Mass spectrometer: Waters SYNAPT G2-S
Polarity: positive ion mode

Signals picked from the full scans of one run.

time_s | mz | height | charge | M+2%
751 | 229.070 | 2.7e2 | - | -
751 | 329.194 | 2.7e2 | - | -
751 | 181.095 | 2.6e2 | - | -
751 | 175.098 | 2.5e2 | - | -
751 | 261.075 | 2.1e2 | - | -
751 | 180.150 | 2.0e2 | - | -
751 | 155.118 | 1.9e2 | - | -
751 | 286.950 | 1.7e2 | - | -
751 | 333.335 | 1.6e2 | - | -
756 | 166.110 | 3.9e2 | - | -
756 | 366.240 | 3.1e2 | - | -
756 | 141.103 | 2.9e2 | - | -
756 | 489.195 | 2.6e2 | - | -
756 | 138.056 | 2.2e2 | - | -
756 | 231.102 | 2.0e2 | - | -
756 | 113.072 | 1.9e2 | - | -
756 | 100.076 | 1.8e2 | - | -
756 | 488.270 | 1.7e2 | - | -
759 | 289.126 | 5.4e2 | - | -
759 | 318.123 | 4.4e2 | - | -
759 | 787.587 | 4.2e2 | - | -
759 | 719.522 | 3.1e2 | - | -
759 | 277.104 | 3.0e2 | - | -
759 | 165.140 | 2.7e2 | - | -
759 | 353.076 | 2.0e2 | - | -
759 | 683.799 | 1.7e2 | - | -
759 | 156.078 | 1.6e2 | - | -
764 | 279.094 | 1.6e3 | 1 | -
764 | 333.095 | 1.2e3 | - | -
764 | 315.178 | 6.8e2 | - | -
764 | 761.567 | 6.2e2 | - | -
764 | 227.127 | 5.3e2 | - | -
764 | 168.114 | 3.6e2 | - | -
764 | 184.113 | 2.5e2 | - | -
764 | 180.068 | 2.4e2 | - | -
764 | 274.101 | 2.1e2 | - | -
764 | 149.116 | 2.0e2 | - | -
764 | 196.146 | 2.0e2 | - | -
764 | 360.363 | 1.8e2 | - | -
764 | 164.108 | 1.8e2 | - | -
767 | 123.092 | 1.4e3 | - | -
767 | 377.121 | 1.1e3 | - | -
767 | 162.103 | 9.5e2 | - | -
767 | 421.147 | 7.0e2 | - | -
767 | 289.068 | 6.4e2 | - | -
767 | 175.133 | 5.8e2 | - | -
767 | 389.093 | 3.9e2 | - | -
767 | 147.092 | 3.4e2 | - | -
767 | 103.076 | 3.2e2 | - | -
767 | 192.113 | 3.2e2 | - | -
767 | 402.816 | 3.0e2 | - | -
767 | 221.164 | 2.8e2 | - | -
767 | 155.155 | 2.5e2 | - | -
767 | 441.105 | 2.5e2 | - | -
767 | 465.166 | 2.0e2 | - | -
767 | 363.108 | 1.7e2 | - | -
767 | 538.791 | 1.6e2 | - | -
771 | 125.108 | 1.7e3 | - | -
771 | 271.152 | 6.7e2 | - | -
771 | 354.283 | 5.3e2 | - | -
771 | 230.148 | 4.5e2 | - | -
771 | 135.092 | 4.0e2 | - | -
771 | 174.103 | 3.8e2 | - | -
771 | 682.788 | 3.6e2 | - | -
771 | 304.300 | 3.3e2 | - | -
771 | 194.130 | 3.3e2 | - | -
771 | 255.978 | 2.3e2 | - | -
771 | 200.864 | 2.0e2 | - | -
771 | 393.299 | 1.6e2 | - | -
771 | 204.114 | 1.5e2 | - | -
775 | 354.286 | 5.9e2 | - | -
775 | 176.119 | 5.7e2 | - | -
775 | 201.110 | 4.1e2 | - | -
775 | 165.102 | 3.7e2 | - | -
775 | 134.097 | 3.0e2 | - | -
775 | 356.192 | 2.8e2 | - | -
775 | 612.181 | 2.8e2 | - | -
775 | 376.258 | 2.7e2 | - | -
775 | 414.215 | 2.6e2 | - | -
775 | 370.867 | 2.4e2 | - | -
775 | 435.165 | 2.3e2 | - | -
775 | 177.103 | 2.2e2 | - | -
779 | 190.101 | 2.3e2 | - | -
779 | 639.266 | 2.2e2 | - | -
779 | 430.391 | 2.1e2 | - | -
784 | 216.128 | 4.2e2 | - | -
784 | 133.077 | 3.9e2 | - | -
784 | 164.116 | 3.3e2 | - | -
784 | 174.084 | 2.6e2 | - | -
787 | 236.167 | 4.4e2 | - | -
787 | 650.844 | 4.0e2 | - | -
787 | 149.108 | 3.8e2 | - | -
787 | 285.134 | 3.6e2 | - | -
787 | 167.080 | 3.4e2 | - | -
787 | 333.147 | 3.3e2 | - | -
787 | 461.142 | 2.9e2 | - | -
787 | 111.068 | 1.9e2 | - | -
792 | 164.129 | 8.6e2 | - | -
792 | 107.061 | 8.2e2 | - | -
792 | 136.087 | 5.5e2 | - | -
792 | 193.133 | 5.5e2 | - | -
792 | 130.160 | 4.9e2 | - | -
792 | 305.156 | 4.5e2 | - | -
792 | 191.130 | 4.4e2 | - | -
792 | 465.173 | 4.3e2 | - | -
792 | 292.072 | 4.1e2 | - | -
792 | 166.108 | 4.1e2 | - | -
792 | 139.099 | 4.0e2 | - | -
792 | 151.098 | 3.7e2 | - | -
795 | 146.981 | 1.9e3 | - | -
795 | 148.087 | 1.8e3 | - | -
795 | 562.795 | 1.1e3 | - | -
795 | 110.072 | 9.0e2 | - | -
795 | 290.075 | 8.7e2 | - | -
795 | 468.807 | 8.2e2 | - | -
795 | 177.113 | 6.3e2 | - | -
795 | 290.848 | 5.5e2 | - | -
795 | 178.123 | 4.8e2 | - | -
795 | 604.779 | 4.5e2 | - | -
795 | 139.915 | 4.3e2 | - | -
795 | 484.780 | 3.5e2 | - | -
795 | 341.268 | 3.4e2 | - | -
795 | 204.125 | 3.3e2 | - | -
799 | 494.809 | 1.6e3 | - | -
799 | 782.733 | 1.1e3 | - | -
799 | 426.823 | 1.0e3 | - | -
799 | 112.897 | 1.0e3 | - | -
799 | 206.886 | 8.8e2 | - | -
799 | 463.868 | 7.4e2 | - | -
799 | 756.726 | 6.6e2 | - | -
799 | 764.377 | 6.6e2 | - | -
799 | 684.794 | 6.3e2 | - | -
799 | 835.746 | 5.9e2 | - | -
799 | 266.842 | 5.3e2 | - | -
799 | 536.793 | 4.9e2 | - | -
799 | 824.712 | 4.5e2 | - | -
799 | 548.823 | 4.2e2 | - | -
799 | 632.783 | 4.2e2 | - | -
804 | 232.896 | 1.3e3 | - | -
804 | 166.086 | 1.1e3 | - | -
804 | 820.769 | 9.3e2 | - | -
804 | 151.088 | 3.8e2 | - | -
807 | 133.064 | 1.7e3 | - | -
812 | 108.962 | 2.4e3 | - | -
812 | 156.891 | 2.3e3 | - | -
812 | 197.916 | 1.1e3 | - | -
812 | 258.863 | 6.9e2 | - | -
812 | 154.968 | 5.5e2 | - | -
815 | 131.931 | 2.4e3 | - | -
815 | 115.980 | 5.3e2 | - | -
815 | 260.888 | 4.7e2 | - | -
815 | 290.860 | 4.6e2 | - | -
815 | 181.073 | 3.8e2 | - | -
820 | 279.865 | 1.1e3 | - | -
820 | 357.842 | 5.5e2 | - | -
820 | 160.964 | 5.1e2 | - | -
823 | 111.969 | 1.3e3 | - | -
823 | 247.893 | 1.2e3 | - | -
823 | 258.887 | 1.2e3 | - | -
823 | 392.815 | 1.0e3 | - | -
823 | 139.964 | 5.6e2 | - | -
823 | 114.964 | 5.3e2 | - | -
823 | 102.013 | 4.5e2 | - | -
823 | 287.101 | 3.9e2 | - | -
823 | 325.871 | 3.8e2 | - | -
823 | 293.857 | 3.2e2 | - | -
823 | 157.897 | 1.9e2 | - | -
827 | 172.977 | 2.0e3 | - | -
827 | 275.888 | 1.5e3 | - | -
827 | 307.860 | 1.5e3 | - | -
827 | 201.888 | 1.2e3 | - | -
827 | 135.993 | 1.1e3 | - | -
827 | 217.860 | 9.1e2 | - | -
827 | 246.862 | 8.0e2 | - | -
827 | 193.930 | 5.5e2 | - | -
827 | 408.788 | 4.8e2 | - | -
827 | 188.938 | 4.8e2 | - | -
827 | 414.269 | 4.2e2 | - | -
827 | 174.878 | 4.0e2 | - | -
827 | 124.977 | 3.8e2 | - | -
827 | 177.968 | 3.6e2 | - | -
827 | 112.979 | 3.2e2 | - | -
827 | 129.957 | 2.9e2 | - | -
827 | 189.938 | 2.1e2 | - | -
827 | 305.866 | 2.0e2 | - | -
827 | 252.897 | 1.9e2 | - | -
832 | 191.941 | 2.4e3 | - | -
832 | 131.951 | 2.2e3 | - | -
832 | 181.933 | 1.5e3 | - | -
832 | 303.884 | 1.4e3 | - | -
832 | 192.923 | 1.3e3 | - | -
832 | 124.957 | 1.3e3 | - | -
832 | 218.867 | 1.2e3 | - | -
832 | 116.951 | 1.1e3 | - | -
832 | 234.863 | 1.1e3 | - | -
832 | 213.923 | 1.0e3 | - | -
832 | 276.885 | 8.8e2 | - | -
832 | 201.956 | 7.1e2 | - | -
832 | 100.933 | 6.9e2 | - | -
832 | 322.889 | 6.6e2 | - | -
